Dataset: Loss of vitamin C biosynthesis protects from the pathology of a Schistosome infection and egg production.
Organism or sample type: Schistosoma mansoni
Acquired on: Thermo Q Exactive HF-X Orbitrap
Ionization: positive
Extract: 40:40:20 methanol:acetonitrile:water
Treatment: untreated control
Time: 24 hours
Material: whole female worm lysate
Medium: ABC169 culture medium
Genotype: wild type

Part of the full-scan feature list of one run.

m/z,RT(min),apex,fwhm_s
172.152,9.17,1.3e5,81
204.994,9.17,1.2e5,30
215.094,9.17,1.1e5,13
180.086,9.17,1.0e5,18
491.031,9.19,3.4e5,15
877.045,9.19,2.9e5,10
487.973,9.19,2.4e5,15
187.126,9.19,1.8e5,55
962.961,9.19,1.3e5,37
118.064,9.19,1.2e5,18
195.122,9.19,1.2e5,44
963.663,9.19,1.1e5,7
428.050,9.21,5.9e5,13
212.100,9.21,3.8e5,27
710.045,9.21,9.2e4,8
213.123,9.21,8.8e4,22
148.079,9.21,8.4e4,8
88.076,9.23,2.6e6,112
74.060,9.23,1.2e5,8
950.935,9.23,1.0e5,13
190.049,9.23,8.7e4,14
590.424,9.23,8.5e4,33
354.283,9.23,8.2e4,7
109.028,9.25,5.3e5,10
212.043,9.27,9.5e5,7
428.097,9.27,1.1e5,32
483.182,9.27,7.5e4,9
81.070,9.27,7.2e4,22
315.079,9.29,9.6e5,15
262.139,9.29,2.6e5,13
963.162,9.29,1.6e5,10
424.155,9.29,1.5e5,26
278.880,9.29,8.7e4,10
331.052,9.29,7.6e4,9
365.105,9.29,7.5e4,22
140.001,9.29,6.9e4,6
171.112,9.31,1.3e6,211
304.160,9.31,3.5e5,10
212.100,9.31,2.4e5,24
290.145,9.31,2.2e5,11
202.179,9.31,8.3e4,6
962.868,9.31,5.7e4,9
237.015,9.33,2.4e5,8
309.164,9.33,1.3e5,22
76.076,9.33,1.1e5,10
963.060,9.33,1.0e5,16
101.071,9.33,9.6e4,15
370.294,9.33,9.4e4,168
846.305,9.33,9.0e4,19
247.093,9.33,8.8e4,11
116.094,9.33,6.3e4,8
142.086,9.33,5.6e4,9
219.005,9.34,4.8e5,9
243.026,9.34,4.5e5,10
370.073,9.34,1.5e5,25
273.036,9.34,1.2e5,21
427.093,9.36,8.8e5,29
274.012,9.36,8.0e4,8
121.065,9.36,6.7e4,10
88.076,9.38,2.7e6,14
142.948,9.38,3.5e5,17
156.040,9.38,2.0e5,9
156.072,9.38,1.8e5,23
313.028,9.38,1.7e5,9
276.154,9.38,1.3e5,11
377.165,9.38,1.2e5,11
180.903,9.38,1.0e5,20
419.187,9.38,9.3e4,11
212.037,9.38,9.3e4,11
449.075,9.40,1.8e5,16
446.120,9.40,1.7e5,11
164.929,9.40,9.9e4,18
111.091,9.40,9.4e4,24
178.058,9.40,9.1e4,32
492.006,9.40,8.8e4,17
155.081,9.40,7.3e4,8
156.084,9.40,7.2e4,22
156.065,9.40,5.1e4,11
110.073,9.42,1.7e5,16
851.261,9.42,9.7e4,15
362.155,9.42,8.0e4,30
235.080,9.42,6.5e4,14
225.042,9.42,6.3e4,7
190.107,9.42,4.6e4,6
602.237,9.44,1.5e5,10
616.253,9.44,9.8e4,9
149.071,9.44,7.3e4,18
156.090,9.44,5.6e4,15
156.113,9.46,2.3e5,6
158.921,9.46,1.7e5,44
118.084,9.46,1.3e5,8
476.197,9.46,1.1e5,23
303.046,9.46,9.9e4,17
963.365,9.46,8.5e4,22
380.195,9.46,7.2e4,6
136.086,9.46,7.1e4,20
155.154,9.46,5.5e4,13
319.071,9.48,1.2e5,8
128.953,9.48,8.7e4,9
356.144,9.48,8.7e4,21
212.163,9.48,6.3e4,7
82.052,9.50,1.3e5,39
227.060,9.50,6.2e4,24
122.056,9.50,4.8e4,6
376.170,9.52,4.5e5,9
95.085,9.52,1.0e5,13
445.165,9.52,7.8e4,17
234.076,9.54,9.0e5,37
250.050,9.54,7.3e5,40
156.041,9.54,2.0e5,8
150.058,9.54,1.6e5,39
304.078,9.54,1.4e5,10
178.992,9.54,1.2e5,6
212.038,9.54,8.6e4,18
189.073,9.54,6.8e4,16
194.966,9.54,6.8e4,7
110.050,9.54,6.6e4,29
156.062,9.54,6.3e4,14
122.084,9.54,6.0e4,10
157.073,9.55,2.5e5,36
110.073,9.55,1.1e5,16
207.017,9.55,9.5e4,11
137.070,9.55,6.3e4,11
93.044,9.57,3.0e5,39
89.071,9.57,1.5e5,39
772.271,9.57,9.0e4,9
895.353,9.57,9.0e4,9
374.155,9.59,6.1e5,30
426.990,9.59,2.6e5,15
584.263,9.59,1.9e5,13
330.072,9.59,1.3e5,28
101.071,9.59,1.3e5,11
70.066,9.59,1.2e5,33
194.153,9.59,9.8e4,71
115.086,9.59,9.0e4,16
130.159,9.59,8.8e4,65
386.129,9.59,7.2e4,8
116.094,9.59,5.7e4,10
364.064,9.61,2.5e6,13
152.056,9.61,6.4e5,13
201.983,9.61,4.8e5,15
298.991,9.61,2.0e5,15
152.047,9.61,1.9e5,17
406.011,9.61,1.8e5,13
402.020,9.61,1.3e5,13
78.956,9.61,1.2e5,34
405.198,9.61,1.2e5,40
442.964,9.61,1.0e5,13
72.081,9.61,9.2e4,32
99.044,9.61,8.6e4,10
128.042,9.61,8.0e4,8
113.090,9.61,7.3e4,21
408.028,9.61,5.9e4,6
261.036,9.63,3.5e5,11
386.046,9.63,3.0e5,14
140.010,9.63,1.8e5,14
353.205,9.63,8.0e4,18
148.096,9.63,7.9e4,11
219.010,9.63,6.9e4,11
322.077,9.63,6.7e4,22
225.015,9.65,1.1e6,9
584.086,9.65,4.4e5,13
97.028,9.65,2.9e5,15
292.636,9.65,1.6e5,16
994.837,9.65,8.7e4,16
190.049,9.65,8.1e4,23
123.081,9.65,6.3e4,30
405.008,9.67,2.1e6,13
127.039,9.67,1.2e6,11
98.984,9.67,7.6e5,11
283.018,9.67,7.4e5,13
538.125,9.67,7.1e5,11
278.063,9.67,5.2e5,11
207.005,9.67,4.5e5,9
422.034,9.67,3.2e5,13
109.028,9.67,2.2e5,10
367.065,9.67,1.8e5,89
611.023,9.67,1.5e5,11
320.974,9.67,1.4e5,14
96.063,9.67,1.2e5,49
143.081,9.67,7.7e4,31
316.082,9.67,7.6e4,10
305.000,9.69,1.9e5,21
151.096,9.69,6.7e4,17
673.274,9.69,6.3e4,7
88.076,9.71,2.7e6,10
114.091,9.71,5.5e5,271
589.042,9.71,2.6e5,15
560.107,9.71,1.3e5,11
373.097,9.71,1.1e5,7
333.168,9.71,8.4e4,29
87.044,9.71,7.3e4,8
208.169,9.73,2.0e5,78
112.075,9.73,9.5e4,23
156.088,9.73,7.5e4,36
166.050,9.73,6.3e4,28
252.048,9.73,6.2e4,9
544.233,9.73,6.0e4,8
156.073,9.75,3.0e5,20
156.073,9.75,2.0e5,36
348.139,9.75,1.2e5,10
193.133,9.75,1.1e5,10
144.927,9.75,1.1e5,9
659.260,9.75,9.9e4,7
313.175,9.75,8.2e4,29
391.283,9.75,7.9e4,37
126.102,9.77,1.6e5,5
172.116,9.77,1.3e5,25
430.087,9.77,1.1e5,42
87.055,9.77,6.4e4,9
94.929,9.77,6.1e4,7
567.940,9.78,1.8e5,24
186.076,9.78,5.9e4,13
81.033,9.78,5.5e4,20
391.145,9.80,1.4e5,13
114.073,9.80,1.3e5,28
213.123,9.80,8.9e4,18
77.863,9.80,4.8e4,8
212.138,9.82,4.4e5,41
277.102,9.82,3.0e5,10
128.953,9.82,1.0e5,10
88.076,9.84,2.7e6,8
248.009,9.84,6.4e5,9
113.107,9.84,8.5e4,7
118.083,9.86,1.1e5,21
118.065,9.86,9.9e4,23
481.104,9.86,6.5e4,8
212.089,9.88,3.6e5,9
320.108,9.88,1.5e5,13
199.107,9.88,1.4e5,29
414.319,9.88,1.4e5,18
274.012,9.88,6.6e4,9
175.144,9.90,7.8e5,19
627.198,9.90,4.0e5,11
508.022,9.90,3.6e5,14
627.947,9.90,3.0e5,17
551.966,9.90,2.8e5,25
270.147,9.90,2.1e5,24
182.031,9.90,1.6e5,16
589.909,9.90,1.3e5,17
123.040,9.90,1.2e5,8
399.111,9.90,1.1e5,9
212.072,9.90,5.9e4,7
158.153,9.90,5.7e4,8
213.098,9.92,2.3e6,19
183.061,9.92,2.8e5,15
532.973,9.92,2.1e5,15
567.968,9.92,1.4e5,11
1038.965,9.92,1.4e5,14
594.681,9.92,1.2e5,10
100.112,9.92,1.1e5,68
168.068,9.92,1.1e5,23
563.920,9.92,1.0e5,19
111.091,9.92,8.7e4,49
403.178,9.92,7.5e4,8
263.087,9.94,8.9e5,9
377.129,9.94,6.9e5,13
166.051,9.94,3.0e5,7
154.005,9.94,2.4e5,13
546.399,9.94,1.5e5,21
196.003,9.94,1.3e5,16
239.094,9.94,1.2e5,38
560.924,9.94,1.2e5,11
214.090,9.96,1.1e6,22
586.974,9.96,9.9e5,10
589.007,9.96,6.3e5,13
546.997,9.96,2.8e5,13
950.932,9.96,2.7e5,5
199.038,9.96,2.7e5,15
102.034,9.96,2.2e5,6
525.028,9.96,2.2e5,9
508.211,9.96,2.1e5,14
628.001,9.96,1.9e5,10
169.133,9.96,1.7e5,34
206.991,9.96,1.5e5,15
124.024,9.96,1.4e5,16
279.092,9.96,1.2e5,10
212.105,9.96,1.1e5,13
75.100,9.96,8.8e4,78
551.953,9.98,1.3e6,18
1014.996,9.98,1.1e6,10
1036.967,9.98,1.1e6,9
545.958,9.98,9.1e5,18
293.097,9.98,8.8e5,13
567.927,9.98,6.2e5,9
140.001,9.98,4.4e5,15
239.105,9.98,4.4e5,14
410.025,9.98,3.4e5,13
225.379,9.98,2.9e5,15
508.218,9.98,2.3e5,14
204.994,9.98,2.3e5,11
199.180,9.98,1.9e5,10
545.947,9.98,1.7e5,10
573.934,9.98,1.6e5,18
118.065,9.98,1.6e5,10
185.092,9.98,1.2e5,51
127.000,9.98,1.2e5,15
248.058,9.98,1.2e5,46
193.133,9.98,1.0e5,18
204.086,9.98,9.7e4,22
365.206,9.98,9.2e4,11
569.914,9.98,8.3e4,9
431.084,9.98,7.7e4,33
149.070,9.98,7.7e4,23
633.957,9.98,6.4e4,13
222.054,9.99,4.1e5,11
507.788,9.99,2.2e5,13
126.999,9.99,2.1e5,14
214.099,9.99,2.0e5,13
139.017,9.99,1.3e5,9
378.132,9.99,1.3e5,13
601.950,9.99,1.1e5,14
156.041,9.99,1.0e5,9
533.997,9.99,8.7e4,11
208.990,9.99,7.5e4,18
167.048,10.01,4.7e5,13
348.069,10.01,3.4e5,16
206.077,10.01,3.0e5,13
194.084,10.01,1.9e5,13
228.195,10.01,1.6e5,23
340.080,10.01,1.5e5,9
306.092,10.01,1.4e5,13
224.127,10.01,1.2e5,24
327.712,10.01,1.1e5,5
202.180,10.01,1.1e5,25
912.004,10.01,1.0e5,11
591.980,10.01,8.0e4,14
154.044,10.01,6.7e4,15
139.050,10.01,6.2e4,10
249.071,10.03,1.3e6,9
212.090,10.03,3.3e5,15
194.117,10.03,3.1e5,103
225.381,10.03,1.5e5,10
213.094,10.03,1.5e5,14
111.044,10.03,1.2e5,17
530.988,10.03,8.8e4,14
239.138,10.03,6.4e4,8
744.080,10.05,3.7e5,17
611.975,10.05,1.4e5,22
669.076,10.05,1.3e5,23
195.976,10.05,1.3e5,13
89.079,10.05,1.2e5,30
422.034,10.07,5.8e5,10
309.164,10.07,3.3e5,20
363.114,10.07,2.1e5,15
166.053,10.07,1.4e5,14
76.076,10.09,2.1e6,18
613.157,10.09,9.5e5,16
430.087,10.09,1.4e5,26
307.082,10.09,1.1e5,19
271.053,10.09,8.7e4,8
442.964,10.09,8.6e4,13
82.065,10.09,5.6e4,7
405.008,10.11,8.3e5,13
186.123,10.11,2.4e5,120
426.989,10.11,2.2e5,8
96.063,10.11,1.4e5,18
399.143,10.11,1.2e5,9
635.139,10.11,1.0e5,7
189.073,10.11,4.2e4,8
156.114,10.13,1.6e5,18
118.065,10.13,1.0e5,6
149.070,10.13,9.6e4,9
110.073,10.13,9.2e4,15
448.972,10.13,8.9e4,6
118.110,10.13,8.4e4,6
70.066,10.13,7.6e4,16
382.043,10.13,7.4e4,8
72.044,10.13,7.4e4,15
471.217,10.15,1.9e5,16
238.037,10.15,1.7e5,9
675.281,10.15,1.0e5,10
450.017,10.15,6.6e4,15
112.087,10.17,1.6e6,22
234.076,10.17,9.1e5,17
744.588,10.17,9.2e4,6
143.081,10.17,8.6e4,21
333.168,10.17,7.9e4,12
104.992,10.17,6.6e4,15
118.110,10.19,1.4e5,52
128.953,10.19,1.4e5,16
124.039,10.19,1.2e5,40
391.283,10.19,1.0e5,17
744.772,10.19,9.6e4,5
165.131,10.19,8.2e4,7
699.253,10.19,6.7e4,16
336.103,10.19,6.4e4,10
590.087,10.21,5.0e5,12
144.927,10.21,1.6e5,10
556.136,10.21,1.1e5,15
481.985,10.21,8.1e4,6
136.075,10.21,4.9e4,9
444.030,10.22,1.7e6,10
404.024,10.22,6.4e5,12
466.012,10.22,2.6e5,9
152.056,10.22,2.1e5,12
426.006,10.22,1.4e5,8
634.051,10.22,9.6e4,7
819.344,10.22,9.3e4,17
148.096,10.22,8.2e4,32
